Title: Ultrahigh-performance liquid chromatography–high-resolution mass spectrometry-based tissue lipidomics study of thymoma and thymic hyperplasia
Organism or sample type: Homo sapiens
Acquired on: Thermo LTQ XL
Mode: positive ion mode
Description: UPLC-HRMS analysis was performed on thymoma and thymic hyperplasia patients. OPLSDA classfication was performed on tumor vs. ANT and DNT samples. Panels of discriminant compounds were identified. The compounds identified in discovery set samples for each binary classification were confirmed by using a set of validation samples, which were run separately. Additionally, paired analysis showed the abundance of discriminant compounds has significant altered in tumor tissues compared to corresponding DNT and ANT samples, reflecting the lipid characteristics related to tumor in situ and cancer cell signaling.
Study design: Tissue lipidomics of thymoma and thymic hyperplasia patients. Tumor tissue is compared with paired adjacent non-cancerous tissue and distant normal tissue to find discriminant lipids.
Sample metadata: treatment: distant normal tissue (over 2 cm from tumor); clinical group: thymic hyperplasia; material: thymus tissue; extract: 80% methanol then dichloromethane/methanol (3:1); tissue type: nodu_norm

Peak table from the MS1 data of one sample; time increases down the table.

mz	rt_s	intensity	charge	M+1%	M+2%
894.722	934	5.6e3	-	-	-
429.507	934	5.1e3	-	-	-
301.126	934	5.1e3	-	-	-
966.391	934	4.3e3	-	-	-
750.658	934	4.1e3	-	-	-
384.295	934	3.0e3	-	-	-
118.122	934	2.9e3	-	-	-
128.070	934	2.8e3	-	-	-
522.595	934	2.6e3	-	-	-
916.795	936	2.9e4	1	61	-
943.814	936	6.4e3	-	-	-
100.075	936	4.3e3	-	-	-
919.735	936	4.2e3	-	-	-
664.660	936	3.0e3	-	-	-
145.017	936	2.9e3	-	-	-
146.117	936	2.7e3	-	-	-
198.273	937	1.1e4	-	-	-
103.094	937	3.3e3	-	-	-
338.334	938	7.9e3	-	-	-
385.343	938	7.2e3	-	-	-
287.074	938	6.8e3	-	-	-
435.326	938	3.0e3	-	-	-
384.396	938	2.7e3	-	-	-
888.764	939	2.7e4	-	-	-
324.217	939	1.1e4	-	-	-
942.811	939	8.5e3	-	-	-
911.732	939	4.6e3	-	-	-
913.668	939	4.2e3	-	-	-
841.709	939	3.9e3	-	-	-
163.133	939	3.3e3	-	-	-
897.692	939	3.2e3	-	-	-
618.488	939	3.1e3	-	-	-
392.293	939	3.1e3	-	-	-
892.738	940	2.8e4	1	56	14
920.309	940	2.2e4	1	68	54
920.768	940	1.0e4	1	69	29
227.164	940	8.8e3	-	-	-
200.145	940	8.0e3	-	-	-
338.325	940	6.8e3	-	-	-
648.561	940	3.9e3	-	-	-
866.721	941	6.2e3	-	-	-
898.757	941	3.3e3	-	-	-
296.258	941	3.0e3	-	-	-
717.607	941	2.9e3	-	-	-
871.736	941	2.6e3	-	-	-
355.368	941	2.6e3	-	-	-
401.410	941	2.5e3	-	-	-
712.645	942	3.7e4	1	46	-
766.691	942	3.5e4	-	-	-
840.707	942	8.7e3	-	-	-
759.589	942	5.0e3	1	48	-
733.573	942	4.2e3	-	-	-
362.151	942	3.1e3	-	-	-
431.383	942	2.7e3	-	-	-
172.076	942	2.6e3	-	-	-
200.147	943	7.7e3	-	-	-
743.616	943	7.4e3	1	65	-
663.457	943	5.3e3	-	-	-
768.698	943	5.1e3	-	-	-
1054.296	943	5.1e3	-	-	-
250.972	943	4.4e3	-	-	-
663.532	943	3.8e3	-	-	-
682.485	943	3.4e3	-	-	-
962.837	943	3.2e3	-	-	-
429.342	943	3.2e3	-	-	-
387.356	943	3.0e3	-	-	-
146.081	943	2.8e3	-	-	-
717.598	943	2.8e3	-	-	-
384.389	944	4.9e3	-	-	-
429.503	944	4.7e3	-	-	-
1056.293	944	4.3e3	-	-	-
867.724	944	4.0e3	-	-	-
389.397	944	3.6e3	-	-	-
151.061	944	3.3e3	-	-	-
144.081	944	2.8e3	-	-	-
129.102	944	2.8e3	-	-	-
310.310	944	2.7e3	-	-	-
384.337	945	2.2e4	1	29	-
384.335	945	1.9e4	1	33	-
785.604	945	1.0e4	1	43	-
429.419	945	1.0e4	-	-	-
152.070	945	7.1e3	-	-	-
836.732	945	5.4e3	-	-	-
357.319	945	3.4e3	-	-	-
618.482	945	3.4e3	-	-	-
142.026	945	2.9e3	-	-	-
1152.971	945	2.9e3	-	-	-
909.792	945	2.9e3	-	-	-
315.554	945	2.6e3	-	-	-
919.814	945	1.6e4	-	-	-
769.630	945	1.5e4	1	44	-
339.332	945	4.2e3	-	-	-
966.377	945	4.2e3	-	-	-
869.722	945	3.6e3	-	-	-
300.202	945	3.4e3	-	-	-
876.766	945	3.1e3	-	-	-
776.675	945	2.8e3	-	-	-
937.825	945	2.6e3	-	-	-
103.094	946	2.8e3	-	-	-
820.728	947	7.7e3	-	-	-
819.740	947	4.9e3	1	81	-
897.752	947	4.5e3	-	-	-
1055.295	947	3.3e3	-	-	-
710.518	947	2.8e3	-	-	-
821.661	948	1.6e4	1	51	17
837.636	948	1.5e4	1	68	-
795.645	948	9.5e3	1	49	-
895.735	948	8.9e3	-	-	-
945.829	948	6.1e3	-	-	-
922.318	948	5.6e3	-	-	-
936.823	948	3.9e3	-	-	-
211.092	948	2.8e3	-	-	-
918.753	949	8.4e3	1	67	-
811.621	949	6.4e3	1	75	-
272.222	949	3.7e3	-	-	-
846.757	949	3.5e3	1	69	-
188.128	949	3.2e3	-	-	-
147.055	949	2.8e3	-	-	-
485.467	950	2.0e4	-	-	-
865.767	950	9.4e3	1	77	-
141.113	950	8.1e3	-	-	-
384.369	950	8.0e3	-	-	-
911.709	950	5.4e3	-	-	-
921.749	950	4.2e3	1	67	-
136.061	950	3.2e3	-	-	-
279.093	950	2.9e3	-	-	-
890.780	951	4.3e4	-	-	-
866.791	951	4.1e3	-	-	-
131.118	951	3.9e3	-	-	-
850.748	951	3.7e3	-	-	-
200.139	951	2.7e3	-	-	-
886.749	951	2.6e3	-	-	-
918.811	952	3.4e4	-	-	-
896.737	952	7.0e3	-	-	-
152.071	952	4.8e3	-	-	-
864.782	952	4.7e3	-	-	-
117.138	952	2.8e3	-	-	-
286.927	952	2.6e3	-	-	-
198.275	953	1.3e4	-	-	-
944.826	953	1.0e4	-	-	-
423.306	953	9.1e3	-	-	-
753.679	953	5.1e3	-	-	-
872.761	953	5.1e3	-	-	-
135.003	953	4.1e3	-	-	-
428.388	953	4.0e3	-	-	-
114.055	953	3.3e3	-	-	-
678.675	953	3.1e3	-	-	-
891.783	954	2.6e4	-	-	-
863.651	954	1.1e4	1	44	-
338.329	954	1.0e4	-	-	-
847.677	954	1.0e4	1	53	-
200.142	954	8.5e3	-	-	-
268.076	954	8.3e3	-	-	-
116.081	954	6.0e3	-	-	-
229.199	954	5.4e3	-	-	-
171.067	954	4.5e3	-	-	-
105.069	954	3.2e3	-	-	-
384.292	954	3.0e3	-	-	-
359.011	954	3.0e3	-	-	-
338.335	955	6.5e3	-	-	-
752.675	956	1.1e4	-	-	-
885.673	956	4.8e3	1	69	-
892.750	956	3.5e3	-	-	-
128.070	956	2.9e3	-	-	-
912.712	956	2.7e3	-	-	-
115.086	956	2.7e3	-	-	-
158.081	956	2.6e3	-	-	-
362.151	956	2.6e3	-	-	-
191.095	956	2.6e3	-	-	-
915.682	957	2.6e4	1	68	-
899.708	957	2.6e4	1	64	18
994.329	957	2.1e4	1	76	72
945.843	957	3.5e3	-	-	-
384.401	957	3.3e3	-	-	-
212.150	957	2.8e3	-	-	-
908.748	958	2.4e4	1	62	24
864.764	958	1.6e4	-	-	-
779.694	958	6.7e3	-	-	-
944.770	958	5.9e3	1	58	-
119.089	958	4.5e3	-	-	-
998.342	958	3.1e3	-	-	-
186.149	958	2.9e3	-	-	-
384.336	959	2.7e4	-	-	-
429.420	959	8.8e3	-	-	-
889.668	959	8.1e3	1	74	-
1128.314	959	5.5e3	1	106	99
144.102	959	5.1e3	-	-	-
675.675	959	3.8e3	-	-	-
726.659	959	3.8e3	-	-	-
146.117	959	3.6e3	-	-	-
256.176	959	3.5e3	-	-	-
118.122	959	3.4e3	-	-	-
618.493	959	3.2e3	-	-	-
858.754	959	2.9e3	-	-	-
948.857	959	2.7e3	-	-	-
429.392	960	1.1e4	-	-	-
873.692	960	9.9e3	1	69	26
898.776	960	7.1e3	-	-	-
117.102	960	5.8e3	-	-	-
830.721	960	4.8e3	-	-	-
139.050	960	3.3e3	-	-	-
362.327	960	3.3e3	-	-	-
434.323	961	8.9e3	-	-	-
932.801	961	3.1e3	-	-	-
296.259	961	2.8e3	-	-	-
778.690	962	1.2e4	-	-	-
176.107	962	7.7e3	-	-	-
429.514	962	4.9e3	-	-	-
802.764	962	4.2e3	-	-	-
124.039	962	3.6e3	-	-	-
318.943	962	3.1e3	-	-	-
922.842	963	4.1e3	-	-	-
195.123	963	3.9e3	-	-	-
430.397	963	3.3e3	-	-	-
111.055	963	3.3e3	-	-	-
885.777	963	2.7e3	-	-	-
314.269	963	2.6e3	-	-	-
200.140	964	8.1e3	-	-	-
882.747	964	5.0e3	-	-	-
157.133	964	4.9e3	-	-	-
998.324	964	4.3e3	-	-	-
745.629	964	4.2e3	-	-	-
117.146	964	3.3e3	-	-	-
131.117	964	2.6e3	-	-	-
198.188	964	2.6e3	-	-	-
740.676	965	4.0e4	1	43	-
771.646	965	1.8e4	1	41	-
787.619	965	9.5e3	1	54	-
804.706	965	7.9e3	-	-	-
925.724	965	5.3e3	-	-	-
386.360	965	4.1e3	-	-	-
129.102	965	3.2e3	-	-	-
813.636	966	2.2e4	1	51	-
941.697	966	4.4e3	-	-	-
151.035	966	4.3e3	-	-	-
823.678	967	4.3e4	1	47	13
797.662	967	3.6e4	1	42	12
839.652	967	2.5e4	1	58	13
795.710	967	3.9e3	-	-	-
820.757	968	1.2e4	-	-	-
384.308	968	3.6e3	-	-	-
191.095	968	2.8e3	-	-	-
856.737	969	7.7e3	1	50	-
844.715	969	6.8e3	-	-	-
384.315	969	5.0e3	-	-	-
1181.005	969	4.6e3	1	84	-
821.724	969	4.3e3	-	-	-
884.772	969	3.9e3	-	-	-
228.990	969	3.4e3	-	-	-
836.734	969	3.2e3	-	-	-
1159.020	969	3.0e3	1	66	-
849.693	970	3.9e4	1	56	-
865.668	970	3.1e4	1	47	18
920.826	970	1.6e4	-	-	-
198.273	970	1.2e4	-	-	-
180.102	970	7.3e3	-	-	-
894.813	970	7.1e3	-	-	-
318.943	970	5.0e3	-	-	-
453.387	970	3.6e3	-	-	-
283.019	970	2.8e3	-	-	-
429.394	971	1.1e4	-	-	-
946.841	971	7.0e3	-	-	-
265.008	971	6.6e3	-	-	-
384.378	971	5.1e3	-	-	-
924.770	971	4.3e3	-	-	-
286.238	971	3.3e3	-	-	-
794.710	972	2.1e4	-	-	-
359.371	972	8.3e3	-	-	-
429.497	972	6.2e3	-	-	-
966.368	972	5.8e3	-	-	-
338.320	972	5.7e3	-	-	-
172.064	972	4.3e3	-	-	-
948.780	972	4.2e3	-	-	-
915.781	972	3.2e3	-	-	-
200.143	973	1.1e4	-	-	-
486.469	973	7.6e3	-	-	-
133.105	973	6.5e3	-	-	-
851.699	973	6.5e3	-	-	-
360.362	973	6.4e3	-	-	-
1072.346	973	5.7e3	-	-	-
299.306	973	5.2e3	-	-	-
224.196	973	4.7e3	-	-	-
920.708	973	4.3e3	-	-	-
178.037	973	4.1e3	-	-	-
618.474	973	3.8e3	-	-	-
241.594	973	3.5e3	-	-	-
910.792	973	3.4e3	-	-	-
326.269	973	2.6e3	-	-	-
892.795	974	2.8e4	1	55	14
102.757	974	2.7e4	-	-	-
198.270	974	1.6e4	-	-	-
102.869	974	1.1e4	-	-	-
800.570	974	6.3e3	-	-	-
844.703	974	6.0e3	-	-	-
974.816	974	5.3e3	1	70	-
938.791	974	5.2e3	1	62	99
805.710	974	4.6e3	-	-	-
198.351	974	3.8e3	-	-	-
764.574	974	3.6e3	-	-	-
100.112	974	3.3e3	-	-	-
300.202	974	3.1e3	-	-	-
267.983	974	2.9e3	-	-	-
793.073	974	2.7e3	-	-	-
505.436	974	2.6e3	-	-	-
946.783	975	2.3e4	1	63	-
1068.347	975	1.9e4	1	82	67
385.340	975	7.6e3	-	-	-
700.626	975	6.2e3	-	-	-
224.956	975	4.4e3	-	-	-
426.321	975	3.7e3	-	-	-
455.420	975	3.6e3	-	-	-
302.306	975	2.6e3	-	-	-
384.356	976	3.4e4	-	-	-
754.691	976	1.7e4	1	42	-
244.191	976	1.1e4	-	-	-
896.850	976	5.5e3	-	-	-
952.833	976	5.3e3	-	-	-
174.128	976	5.0e3	-	-	-
895.815	976	4.8e3	-	-	-
217.692	976	4.6e3	-	-	-
331.340	976	4.1e3	-	-	-
284.332	976	3.6e3	-	-	-
180.081	976	3.4e3	-	-	-
312.363	976	3.1e3	-	-	-
1067.836	976	3.0e3	-	-	-
927.809	977	1.1e4	-	-	-
804.780	977	5.3e3	1	77	-
867.788	977	5.3e3	-	-	-
618.484	977	4.6e3	-	-	-
980.864	977	3.2e3	-	-	-
362.326	977	3.0e3	-	-	-
778.763	977	2.7e3	-	-	-
872.788	978	1.3e4	-	-	-
138.091	978	4.6e3	-	-	-
384.308	978	4.6e3	-	-	-
241.598	978	3.9e3	-	-	-
1041.820	978	3.8e3	-	-	-
123.091	978	3.7e3	-	-	-
315.555	978	3.5e3	-	-	-
117.146	978	3.3e3	-	-	-
682.486	978	3.1e3	-	-	-
144.065	978	3.0e3	-	-	-
111.055	978	2.8e3	-	-	-
355.368	978	2.8e3	-	-	-
832.738	979	3.5e4	-	-	-
121.124	979	1.2e4	-	-	-
384.372	979	8.3e3	-	-	-
385.359	979	6.3e3	-	-	-
385.364	979	5.9e3	-	-	-
947.845	979	4.8e3	-	-	-
197.027	979	3.5e3	-	-	-
337.330	979	2.8e3	-	-	-
387.357	979	2.8e3	-	-	-
200.145	980	1.2e4	-	-	-
152.071	980	7.1e3	-	-	-
384.383	980	5.1e3	-	-	-
444.423	980	4.9e3	-	-	-
275.212	980	4.9e3	-	-	-
151.062	980	3.6e3	-	-	-
779.698	980	3.5e3	-	-	-
384.391	980	3.2e3	-	-	-
212.150	980	2.8e3	-	-	-
116.081	980	2.6e3	-	-	-
328.285	980	2.6e3	-	-	-
837.694	981	3.6e3	-	-	-
265.009	981	3.4e3	-	-	-
151.035	981	2.7e3	-	-	-
884.769	982	3.1e4	1	61	-
943.713	982	9.9e3	1	74	-
117.102	982	3.9e3	-	-	-
295.004	982	3.9e3	-	-	-
168.123	982	3.7e3	-	-	-
938.818	982	3.6e3	-	-	-
914.807	982	3.2e3	-	-	-
950.816	983	3.8e4	1	72	21
948.799	983	3.6e4	-	-	-
927.741	983	1.1e4	1	75	-
976.830	983	6.4e3	1	75	-
939.819	983	5.6e3	-	-	-
158.118	983	4.1e3	-	-	-
488.394	983	3.2e3	-	-	-
614.571	983	2.9e3	-	-	-
213.160	983	2.7e3	-	-	-
728.657	983	2.6e3	-	-	-
102.533	984	1.2e4	-	-	-
429.374	984	6.2e3	-	-	-
675.676	984	4.3e3	-	-	-
799.678	985	2.8e4	1	35	-
833.741	985	1.6e4	-	-	-
384.374	985	6.5e3	-	-	-
429.421	985	5.5e3	-	-	-
808.723	985	5.2e3	-	-	-
284.295	985	4.1e3	-	-	-
455.419	985	3.6e3	-	-	-
102.131	985	3.1e3	-	-	-
100.075	985	3.0e3	-	-	-
824.759	986	1.6e4	-	-	-
815.651	986	1.3e4	1	59	-
126.055	986	4.7e3	-	-	-
384.311	986	3.9e3	-	-	-
